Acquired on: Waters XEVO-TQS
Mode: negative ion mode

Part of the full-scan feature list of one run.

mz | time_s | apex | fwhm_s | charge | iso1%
513.827 | 279 | 1.1e8 | 8 | - | -
514.659 | 279 | 1.0e8 | 8 | - | -
514.851 | 279 | 1.0e8 | 8 | - | -
514.915 | 279 | 9.5e7 | 8 | - | -
513.763 | 279 | 9.3e7 | 10 | - | -
514.979 | 279 | 8.0e7 | 8 | - | -
515.043 | 279 | 7.2e7 | 6 | - | -
515.171 | 279 | 5.2e7 | 8 | - | -
513.699 | 279 | 5.1e7 | 8 | - | -
515.363 | 279 | 5.1e7 | 8 | - | -
515.107 | 279 | 5.1e7 | 8 | - | -
515.235 | 279 | 5.0e7 | 6 | - | -
515.299 | 279 | 4.6e7 | 8 | - | -
515.491 | 279 | 4.5e7 | 8 | - | -
515.427 | 279 | 4.2e7 | 8 | - | -
515.555 | 279 | 4.0e7 | 8 | - | -
515.811 | 279 | 3.5e7 | 8 | - | -
513.955 | 281 | 1.3e8 | 8 | - | -
514.403 | 281 | 1.3e8 | 8 | - | -
514.083 | 281 | 1.3e8 | 8 | - | -
514.339 | 281 | 1.2e8 | 8 | - | -
514.275 | 281 | 1.2e8 | 8 | - | -
514.531 | 281 | 1.1e8 | 8 | - | -
514.723 | 281 | 1.1e8 | 6 | - | -
514.787 | 281 | 1.0e8 | 8 | - | -
514.595 | 281 | 1.0e8 | 8 | - | -
515.684 | 281 | 3.7e7 | 6 | - | -
515.747 | 281 | 3.5e7 | 8 | - | -
513.891 | 306 | 1.3e8 | 8 | - | -
513.827 | 306 | 1.3e8 | 8 | - | -
513.763 | 306 | 1.3e8 | 6 | - | -
513.699 | 306 | 1.3e8 | 6 | - | -
513.955 | 306 | 1.3e8 | 8 | - | -
514.595 | 306 | 1.3e8 | 6 | - | -
514.531 | 306 | 1.3e8 | 8 | - | -
514.467 | 306 | 1.3e8 | 6 | - | -
514.403 | 306 | 1.3e8 | 8 | - | -
514.339 | 306 | 1.3e8 | 8 | - | -
514.275 | 306 | 1.3e8 | 12 | - | -
514.211 | 306 | 1.3e8 | 6 | - | -
514.147 | 306 | 1.3e8 | 10 | - | -
514.083 | 306 | 1.3e8 | 8 | - | -
514.019 | 306 | 1.3e8 | 8 | - | -
514.787 | 306 | 1.3e8 | 12 | - | -
514.979 | 306 | 1.3e8 | 8 | - | -
514.851 | 306 | 1.3e8 | 8 | - | -
515.491 | 306 | 1.1e8 | 12 | - | -
515.747 | 306 | 1.1e8 | 12 | - | -
135.731 | 363 | 4.2e7 | 39 | - | -
136.307 | 363 | 3.6e7 | 16 | - | -
136.243 | 365 | 3.7e7 | 14 | - | -
297.162 | 367 | 1.3e8 | 12 | - | -
297.290 | 367 | 1.3e8 | 12 | - | -
297.354 | 367 | 1.3e8 | 12 | - | -
297.098 | 367 | 1.3e8 | 12 | - | -
297.418 | 367 | 1.3e8 | 12 | - | -
297.482 | 367 | 1.3e8 | 12 | - | -
297.546 | 367 | 1.3e8 | 12 | - | -
297.610 | 367 | 1.3e8 | 10 | - | -
297.674 | 367 | 1.3e8 | 10 | - | -
296.649 | 367 | 1.3e8 | 10 | - | -
296.713 | 367 | 1.3e8 | 10 | - | -
296.777 | 367 | 1.3e8 | 12 | - | -
296.841 | 367 | 1.3e8 | 12 | - | -
296.906 | 367 | 1.3e8 | 12 | - | -
296.970 | 367 | 1.3e8 | 12 | - | -
297.034 | 367 | 1.3e8 | 12 | - | -
297.738 | 367 | 1.3e8 | 10 | - | -
297.226 | 367 | 1.3e8 | 12 | - | -
297.802 | 367 | 1.3e8 | 8 | - | -
297.866 | 367 | 1.3e8 | 8 | - | -
297.994 | 367 | 1.2e8 | 8 | - | -
297.930 | 367 | 1.2e8 | 8 | - | -
298.058 | 367 | 1.1e8 | 8 | - | -
296.585 | 367 | 1.0e8 | 8 | - | -
298.122 | 367 | 1.0e8 | 8 | - | -
298.186 | 367 | 9.8e7 | 8 | - | -
298.250 | 367 | 9.3e7 | 8 | - | -
298.506 | 367 | 9.1e7 | 8 | - | -
298.314 | 367 | 9.0e7 | 8 | - | -
298.378 | 367 | 8.6e7 | 8 | - | -
298.442 | 367 | 7.8e7 | 8 | - | -
298.570 | 367 | 7.3e7 | 8 | - | -
298.634 | 367 | 6.9e7 | 8 | - | -
298.698 | 367 | 5.9e7 | 8 | - | -
298.762 | 367 | 5.3e7 | 8 | - | -
298.826 | 367 | 5.0e7 | 8 | - | -
299.019 | 367 | 4.1e7 | 8 | - | -
299.147 | 367 | 4.0e7 | 8 | - | -
298.954 | 367 | 4.0e7 | 8 | - | -
298.890 | 367 | 3.8e7 | 8 | - | -
296.521 | 367 | 3.7e7 | 8 | - | -
299.275 | 367 | 3.7e7 | 8 | - | -
299.083 | 367 | 3.6e7 | 8 | - | -
299.211 | 367 | 3.5e7 | 8 | - | -
299.403 | 367 | 3.5e7 | 8 | - | -
135.987 | 369 | 5.0e7 | 20 | - | -
136.051 | 369 | 4.7e7 | 22 | - | -
136.115 | 369 | 4.5e7 | 16 | - | -
135.923 | 369 | 4.4e7 | 41 | - | -
135.795 | 369 | 4.2e7 | 22 | - | -
136.179 | 369 | 3.8e7 | 18 | - | -
135.859 | 369 | 3.8e7 | 43 | - | -
135.603 | 369 | 3.8e7 | 22 | - | -
135.667 | 369 | 3.6e7 | 24 | - | -
311.504 | 379 | 1.3e8 | 16 | - | -
311.440 | 379 | 1.3e8 | 20 | - | -
311.376 | 379 | 1.3e8 | 20 | - | -
311.312 | 379 | 1.3e8 | 22 | - | -
311.248 | 379 | 1.3e8 | 22 | - | -
311.184 | 379 | 1.3e8 | 24 | - | -
311.120 | 379 | 1.3e8 | 24 | - | -
311.056 | 379 | 1.3e8 | 24 | - | -
310.992 | 379 | 1.3e8 | 24 | - | -
310.928 | 379 | 1.3e8 | 22 | - | -
310.864 | 379 | 1.3e8 | 24 | - | -
310.800 | 379 | 1.3e8 | 20 | - | -
310.736 | 379 | 1.3e8 | 20 | - | -
311.568 | 379 | 1.3e8 | 16 | - | -
311.953 | 379 | 1.3e8 | 12 | - | -
310.672 | 379 | 1.3e8 | 16 | - | -
310.608 | 379 | 1.3e8 | 14 | - | -
310.544 | 379 | 7.4e7 | 12 | - | -
313.105 | 379 | 7.2e7 | 10 | - | -
313.041 | 379 | 6.9e7 | 12 | - | -
313.233 | 379 | 6.8e7 | 10 | - | -
313.169 | 379 | 6.6e7 | 10 | - | -
313.297 | 379 | 6.2e7 | 10 | - | -
313.361 | 379 | 6.1e7 | 12 | - | -
312.977 | 379 | 6.0e7 | 12 | - | -
313.425 | 379 | 5.9e7 | 12 | - | -
313.489 | 379 | 4.7e7 | 12 | - | -
312.273 | 381 | 1.3e8 | 12 | - | -
312.209 | 381 | 1.3e8 | 12 | - | -
312.145 | 381 | 1.3e8 | 12 | - | -
312.081 | 381 | 1.3e8 | 12 | - | -
312.017 | 381 | 1.3e8 | 12 | - | -
311.825 | 381 | 1.3e8 | 12 | - | -
311.761 | 381 | 1.3e8 | 12 | - | -
311.697 | 381 | 1.3e8 | 12 | - | -
311.632 | 381 | 1.3e8 | 14 | - | -
312.337 | 381 | 1.3e8 | 12 | - | -
312.401 | 381 | 1.3e8 | 12 | - | -
311.889 | 381 | 1.3e8 | 12 | - | -
312.465 | 381 | 1.3e8 | 12 | - | -
312.529 | 381 | 1.2e8 | 12 | - | -
312.913 | 381 | 6.4e7 | 12 | - | -
312.593 | 383 | 1.2e8 | 12 | - | -
312.657 | 383 | 1.1e8 | 12 | - | -
312.721 | 383 | 8.3e7 | 12 | - | -
312.785 | 383 | 7.0e7 | 12 | - | -
312.849 | 383 | 6.5e7 | 12 | - | -
313.553 | 383 | 3.6e7 | 12 | - | -
175.114 | 385 | 7.4e7 | 20 | - | -
174.922 | 385 | 7.1e7 | 22 | - | -
175.242 | 385 | 6.8e7 | 18 | - | -
135.090 | 385 | 5.2e7 | 14 | - | -
134.898 | 385 | 5.1e7 | 41 | - | -
175.306 | 385 | 5.0e7 | 16 | - | -
134.834 | 385 | 4.8e7 | 41 | - | -
174.474 | 385 | 4.7e7 | 22 | - | -
174.858 | 387 | 7.4e7 | 22 | - | -
174.986 | 387 | 7.4e7 | 27 | - | -
174.666 | 387 | 7.3e7 | 22 | - | -
175.050 | 387 | 6.9e7 | 22 | - | -
174.730 | 387 | 6.8e7 | 22 | - | -
174.794 | 387 | 6.7e7 | 27 | - | -
175.178 | 387 | 6.5e7 | 20 | - | -
174.538 | 387 | 6.1e7 | 22 | - | -
174.602 | 387 | 6.0e7 | 37 | - | -
133.041 | 387 | 5.1e7 | 12 | - | -
135.026 | 387 | 4.9e7 | 41 | - | -
135.154 | 387 | 4.8e7 | 14 | - | -
134.642 | 387 | 4.6e7 | 41 | - | -
132.849 | 387 | 4.5e7 | 16 | - | -
133.105 | 387 | 4.4e7 | 14 | - | -
132.977 | 387 | 4.2e7 | 16 | - | -
132.721 | 387 | 4.1e7 | 18 | - | -
232.809 | 387 | 4.0e7 | 63 | - | -
133.169 | 387 | 4.0e7 | 14 | - | -
232.874 | 387 | 3.8e7 | 63 | - | -
175.370 | 387 | 3.8e7 | 16 | - | -
232.745 | 387 | 3.8e7 | 69 | - | -
135.218 | 387 | 3.7e7 | 12 | - | -
232.681 | 387 | 3.4e7 | 71 | - | -
233.002 | 387 | 3.4e7 | 69 | - | -
232.938 | 387 | 3.4e7 | 63 | - | -
133.233 | 387 | 3.4e7 | 12 | - | -
232.553 | 387 | 3.4e7 | 69 | - | -
233.066 | 387 | 3.4e7 | 67 | - | -
233.130 | 387 | 3.3e7 | 18 | - | -
234.923 | 387 | 3.3e7 | 65 | - | -
324.951 | 389 | 1.3e8 | 29 | - | -
324.887 | 389 | 1.3e8 | 29 | - | -
325.207 | 389 | 1.3e8 | 27 | - | -
234.795 | 389 | 3.6e7 | 69 | - | -
324.823 | 392 | 1.3e8 | 27 | - | -
325.079 | 392 | 1.3e8 | 29 | - | -
325.143 | 392 | 1.3e8 | 27 | - | -
325.271 | 392 | 1.3e8 | 27 | - | -
326.807 | 392 | 1.3e8 | 8 | - | -
327.064 | 392 | 1.3e8 | 8 | - | -
327.192 | 392 | 1.3e8 | 8 | - | -
327.000 | 392 | 1.2e8 | 8 | - | -
327.256 | 392 | 1.2e8 | 8 | - | -
327.128 | 392 | 1.2e8 | 8 | - | -
327.320 | 392 | 1.2e8 | 8 | - | -
327.448 | 392 | 1.1e8 | 8 | - | -
327.576 | 392 | 8.7e7 | 8 | - | -
327.640 | 392 | 8.6e7 | 6 | - | -
324.502 | 392 | 8.4e7 | 6 | - | -
324.438 | 392 | 5.7e7 | 8 | - | -
455.309 | 392 | 4.4e7 | 10 | - | -
327.768 | 392 | 4.0e7 | 6 | - | -
455.245 | 392 | 3.9e7 | 12 | - | -
327.832 | 392 | 3.7e7 | 6 | - | -
454.925 | 392 | 3.7e7 | 12 | - | -
454.797 | 392 | 3.6e7 | 12 | - | -
455.565 | 392 | 3.5e7 | 10 | - | -
455.373 | 392 | 3.5e7 | 12 | - | -
455.437 | 392 | 3.4e7 | 12 | - | -
324.374 | 392 | 3.4e7 | 10 | - | -
455.501 | 392 | 3.2e7 | 10 | - | -
325.719 | 394 | 1.3e8 | 18 | - | -
325.783 | 394 | 1.3e8 | 14 | - | -
325.847 | 394 | 1.3e8 | 14 | - | -
325.911 | 394 | 1.3e8 | 14 | - | -
325.975 | 394 | 1.3e8 | 14 | - | -
326.039 | 394 | 1.3e8 | 14 | - | -
326.103 | 394 | 1.3e8 | 14 | - | -
326.167 | 394 | 1.3e8 | 14 | - | -
326.231 | 394 | 1.3e8 | 14 | - | -
326.295 | 394 | 1.3e8 | 14 | - | -
325.015 | 394 | 1.3e8 | 29 | - | -
325.335 | 394 | 1.3e8 | 24 | - | -
325.399 | 394 | 1.3e8 | 27 | - | -
325.463 | 394 | 1.3e8 | 22 | - | -
325.527 | 394 | 1.3e8 | 22 | - | -
325.591 | 394 | 1.3e8 | 20 | - | -
325.655 | 394 | 1.3e8 | 18 | - | -
326.359 | 394 | 1.3e8 | 14 | - | -
326.743 | 394 | 1.3e8 | 8 | - | -
326.423 | 394 | 1.3e8 | 14 | - | -
326.487 | 394 | 1.3e8 | 10 | - | -
324.759 | 394 | 1.3e8 | 22 | - | -
326.551 | 394 | 1.3e8 | 12 | - | -
324.695 | 394 | 1.3e8 | 20 | - | -
326.615 | 394 | 1.3e8 | 12 | - | -
324.630 | 394 | 1.3e8 | 14 | - | -
326.679 | 394 | 1.3e8 | 8 | - | -
326.871 | 394 | 1.3e8 | 8 | - | -
324.566 | 394 | 1.3e8 | 12 | - | -
326.936 | 394 | 1.3e8 | 8 | - | -
327.384 | 394 | 1.1e8 | 8 | - | -
327.512 | 394 | 8.9e7 | 8 | - | -
327.704 | 394 | 6.1e7 | 6 | - | -
455.117 | 394 | 3.9e7 | 12 | - | -
455.053 | 394 | 3.7e7 | 10 | - | -
455.181 | 394 | 3.4e7 | 10 | - | -
454.989 | 394 | 3.3e7 | 12 | - | -
454.861 | 394 | 3.2e7 | 12 | - | -
340.510 | 406 | 1.3e8 | 10 | - | -
340.702 | 406 | 1.3e8 | 10 | - | -
340.766 | 406 | 1.2e8 | 8 | - | -
338.589 | 406 | 1.1e8 | 10 | - | -
340.830 | 406 | 1.0e8 | 8 | - | -
340.894 | 406 | 9.5e7 | 10 | - | -
340.958 | 406 | 8.9e7 | 8 | - | -
341.086 | 406 | 8.5e7 | 8 | - | -
341.150 | 406 | 8.1e7 | 8 | - | -
341.022 | 406 | 7.9e7 | 8 | - | -
341.278 | 406 | 6.9e7 | 8 | - | -
341.214 | 406 | 6.6e7 | 8 | - | -
341.342 | 406 | 6.5e7 | 8 | - | -
341.534 | 406 | 6.4e7 | 8 | - | -
341.470 | 406 | 6.3e7 | 10 | - | -
341.406 | 406 | 6.1e7 | 10 | - | -
341.662 | 406 | 5.1e7 | 6 | - | -
340.446 | 408 | 1.3e8 | 8 | - | -
340.382 | 408 | 1.3e8 | 10 | - | -
340.318 | 408 | 1.3e8 | 10 | - | -
340.189 | 408 | 1.3e8 | 10 | - | -
340.126 | 408 | 1.3e8 | 10 | - | -
340.061 | 408 | 1.3e8 | 10 | - | -
339.997 | 408 | 1.3e8 | 10 | - | -
339.933 | 408 | 1.3e8 | 10 | - | -
339.869 | 408 | 1.3e8 | 10 | - | -
339.805 | 408 | 1.3e8 | 12 | - | -
340.254 | 408 | 1.3e8 | 10 | - | -
339.677 | 408 | 1.3e8 | 12 | - | -
339.613 | 408 | 1.3e8 | 12 | - | -
339.549 | 408 | 1.3e8 | 12 | - | -
339.485 | 408 | 1.3e8 | 14 | - | -
339.165 | 408 | 1.3e8 | 16 | - | -
339.357 | 408 | 1.3e8 | 14 | - | -
338.653 | 408 | 1.3e8 | 10 | - | -
339.293 | 408 | 1.3e8 | 16 | - | -
338.717 | 408 | 1.3e8 | 14 | - | -
339.229 | 408 | 1.3e8 | 16 | - | -
338.781 | 408 | 1.3e8 | 14 | - | -
338.845 | 408 | 1.3e8 | 14 | - | -
338.909 | 408 | 1.3e8 | 16 | - | -
339.741 | 408 | 1.3e8 | 12 | - | -
339.421 | 408 | 1.3e8 | 14 | - | -
339.037 | 408 | 1.3e8 | 16 | - | -
339.101 | 408 | 1.3e8 | 16 | - | -
338.973 | 408 | 1.3e8 | 16 | - | -
340.574 | 408 | 1.3e8 | 10 | - | -
340.638 | 408 | 1.3e8 | 8 | - | -
338.525 | 408 | 4.8e7 | 8 | - | -
134.962 | 410 | 5.6e7 | 41 | - | -
134.770 | 410 | 4.7e7 | 63 | - | -
132.657 | 410 | 4.2e7 | 22 | - | -
132.529 | 410 | 3.9e7 | 41 | - | -
134.450 | 410 | 3.5e7 | 41 | - | -
134.578 | 412 | 4.7e7 | 41 | - | -
134.514 | 412 | 4.4e7 | 22 | - | -
132.593 | 412 | 4.4e7 | 22 | - | -
132.465 | 412 | 3.8e7 | 22 | - | -
132.785 | 414 | 4.8e7 | 41 | - | -
132.913 | 414 | 4.6e7 | 22 | - | -
134.706 | 414 | 4.3e7 | 43 | - | -
135.218 | 414 | 3.5e7 | 14 | - | -
540.332 | 418 | 6.2e7 | 10 | - | -
540.524 | 418 | 5.0e7 | 10 | - | -
326.615 | 459 | 1.1e8 | 6 | - | -
326.551 | 459 | 9.0e7 | 6 | - | -
326.487 | 459 | 4.6e7 | 8 | - | -
325.591 | 459 | 3.8e7 | 16 | - | -
253.620 | 459 | 3.6e7 | 12 | - | -
326.423 | 459 | 3.4e7 | 8 | - | -
326.359 | 459 | 3.3e7 | 8 | - | -
327.384 | 461 | 1.3e8 | 8 | - | -
326.807 | 461 | 1.3e8 | 10 | - | -
326.871 | 461 | 1.3e8 | 10 | - | -
326.936 | 461 | 1.3e8 | 12 | - | -
327.000 | 461 | 1.3e8 | 8 | - | -
327.064 | 461 | 1.3e8 | 12 | - | -
326.679 | 461 | 1.3e8 | 8 | - | -
326.743 | 461 | 1.3e8 | 8 | - | -
253.428 | 461 | 3.7e7 | 12 | - | -
253.556 | 461 | 3.6e7 | 8 | - | -
302.924 | 465 | 1.3e8 | 8 | - | -
303.245 | 465 | 1.3e8 | 8 | - | -
303.181 | 465 | 1.3e8 | 8 | - | -
303.116 | 465 | 1.3e8 | 8 | - | -
303.052 | 465 | 1.3e8 | 8 | - | -
302.988 | 465 | 1.3e8 | 8 | - | -
303.565 | 465 | 1.3e8 | 8 | - | -
303.437 | 465 | 1.3e8 | 8 | - | -
303.373 | 465 | 1.3e8 | 6 | - | -
303.309 | 465 | 1.3e8 | 8 | - | -
303.501 | 465 | 1.3e8 | 8 | - | -
278.913 | 469 | 1.3e8 | 6 | - | -
278.849 | 469 | 1.3e8 | 6 | - | -
279.553 | 469 | 1.3e8 | 6 | - | -
279.489 | 469 | 1.3e8 | 6 | - | -
279.425 | 469 | 1.3e8 | 6 | - | -
279.361 | 469 | 1.3e8 | 6 | - | -
279.297 | 469 | 1.3e8 | 6 | - | -
279.233 | 469 | 1.3e8 | 6 | - | -
279.169 | 469 | 1.3e8 | 6 | - | -
279.105 | 469 | 1.3e8 | 6 | - | -
279.041 | 469 | 1.3e8 | 6 | - | -
278.977 | 469 | 1.3e8 | 6 | - | -
278.721 | 469 | 1.3e8 | 6 | - | -
278.785 | 469 | 1.3e8 | 6 | - | -
329.305 | 471 | 6.1e7 | 8 | - | -
178.892 | 475 | 3.3e7 | 67 | - | -
178.956 | 479 | 3.6e7 | 67 | - | -
179.084 | 479 | 3.6e7 | 69 | - | -
179.020 | 479 | 3.4e7 | 63 | - | -
179.212 | 479 | 3.4e7 | 39 | - | -
169.415 | 481 | 3.2e7 | 16 | - | -
255.605 | 485 | 1.3e8 | 6 | - | -
255.477 | 487 | 1.3e8 | 10 | - | -
255.541 | 487 | 1.3e8 | 8 | - | -
255.285 | 487 | 1.3e8 | 8 | - | -
255.349 | 487 | 1.3e8 | 8 | - | -
255.093 | 487 | 1.3e8 | 8 | - | -
475.349 | 496 | 5.7e7 | 6 | - | -
475.285 | 496 | 5.4e7 | 6 | - | -
475.221 | 496 | 5.0e7 | 8 | - | -
475.413 | 496 | 4.9e7 | 16 | - | -
521.125 | 496 | 4.9e7 | 10 | - | -
475.157 | 496 | 4.9e7 | 8 | - | -
475.093 | 496 | 4.9e7 | 14 | - | -
521.445 | 496 | 4.9e7 | 10 | - | -
474.965 | 496 | 4.8e7 | 6 | - | -
520.933 | 496 | 4.7e7 | 8 | - | -
521.189 | 496 | 4.7e7 | 10 | - | -
521.061 | 496 | 4.7e7 | 10 | - | -
475.029 | 496 | 4.4e7 | 18 | - | -
475.477 | 496 | 4.3e7 | 12 | - | -
521.253 | 496 | 4.3e7 | 10 | - | -
521.510 | 496 | 4.2e7 | 10 | - | -
475.541 | 496 | 4.1e7 | 6 | - | -
474.901 | 496 | 4.1e7 | 14 | - | -
475.733 | 496 | 4.1e7 | 8 | - | -
475.925 | 496 | 4.1e7 | 8 | - | -
